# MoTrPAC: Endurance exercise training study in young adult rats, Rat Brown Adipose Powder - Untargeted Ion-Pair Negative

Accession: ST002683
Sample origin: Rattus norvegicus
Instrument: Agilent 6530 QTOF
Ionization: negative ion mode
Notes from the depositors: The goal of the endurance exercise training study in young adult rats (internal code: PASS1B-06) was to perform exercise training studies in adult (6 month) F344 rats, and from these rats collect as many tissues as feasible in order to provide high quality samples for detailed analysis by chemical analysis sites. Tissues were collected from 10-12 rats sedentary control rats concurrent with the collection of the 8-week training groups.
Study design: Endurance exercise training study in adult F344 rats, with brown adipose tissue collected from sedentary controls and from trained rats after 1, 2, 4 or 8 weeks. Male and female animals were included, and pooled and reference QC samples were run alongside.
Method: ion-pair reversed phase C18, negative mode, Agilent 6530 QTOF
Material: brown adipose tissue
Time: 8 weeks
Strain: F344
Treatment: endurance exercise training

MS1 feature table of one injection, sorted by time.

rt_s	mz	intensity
420	276.942	5.1e3
420	454.961	3.1e3
420	296.974	3.0e3
420	372.961	2.9e3
420	520.999	2.3e3
420	376.924	1.9e3
421	372.958	3.3e3
421	394.960	2.4e3
421	596.987	2.1e3
422	358.949	5.4e3
422	347.012	3.6e3
422	310.203	2.9e3
422	364.962	2.1e3
423	438.989	2.6e3
423	524.970	2.3e3
423	446.963	2.1e3
423	410.933	1.9e3
423	525.946	1.8e3
423	638.973	1.8e3
424	587.003	4.7e3
424	318.975	3.3e3
424	408.984	2.5e3
424	476.963	2.3e3
424	490.985	2.3e3
424	442.966	2.2e3
424	534.920	2.0e3
424	389.999	1.9e3
425	99.926	3.9e3
425	258.992	2.8e3
425	518.953	2.7e3
425	464.989	2.3e3
425	510.941	2.0e3
425	370.931	1.9e3
426	387.026	7.4e3
426	132.924	7.3e3
426	440.965	6.2e3
426	143.992	5.8e3
426	540.971	3.1e3
426	429.014	2.8e3
426	511.016	2.6e3
426	545.016	2.5e3
426	376.921	2.3e3
426	492.938	1.9e3
426	600.954	1.9e3
427	463.012	8.5e3
427	236.972	6.9e3
427	598.958	4.5e3
427	469.029	4.0e3
427	425.972	3.8e3
427	482.980	3.7e3
427	483.959	2.3e3
427	436.948	2.3e3
427	662.989	2.2e3
427	501.961	2.0e3
427	458.924	2.0e3
428	480.985	7.8e3
428	305.023	7.3e3
428	516.956	6.1e3
428	100.934	4.7e3
428	522.970	4.3e3
428	556.971	4.0e3
428	282.958	3.6e3
428	301.979	3.4e3
428	546.989	3.2e3
428	622.975	2.8e3
428	382.984	2.5e3
428	352.947	2.1e3
428	201.906	2.0e3
428	437.930	2.0e3
428	442.971	1.9e3
429	119.948	4.4e3
429	425.032	2.1e3
431	1086.136	2.7e3
431	229.012	2.4e3
432	1006.071	5.6e3
433	576.030	7.9e3
433	673.093	5.5e3
433	603.048	4.8e3
433	892.119	4.8e3
433	802.030	4.7e3
433	820.090	3.9e3
433	319.043	3.6e3
433	904.581	2.9e3
433	408.011	2.4e3
433	996.164	2.1e3
433	803.021	2.1e3
434	954.614	7.8e3
434	962.597	3.7e3
434	1065.126	3.7e3
434	1023.621	3.6e3
434	655.996	3.2e3
434	842.072	3.2e3
434	982.151	3.1e3
434	951.603	2.7e3
434	943.622	2.7e3
434	1065.626	2.0e3
434	657.992	1.8e3
434	960.590	1.8e3
435	638.023	7.9e3
435	766.084	3.7e3
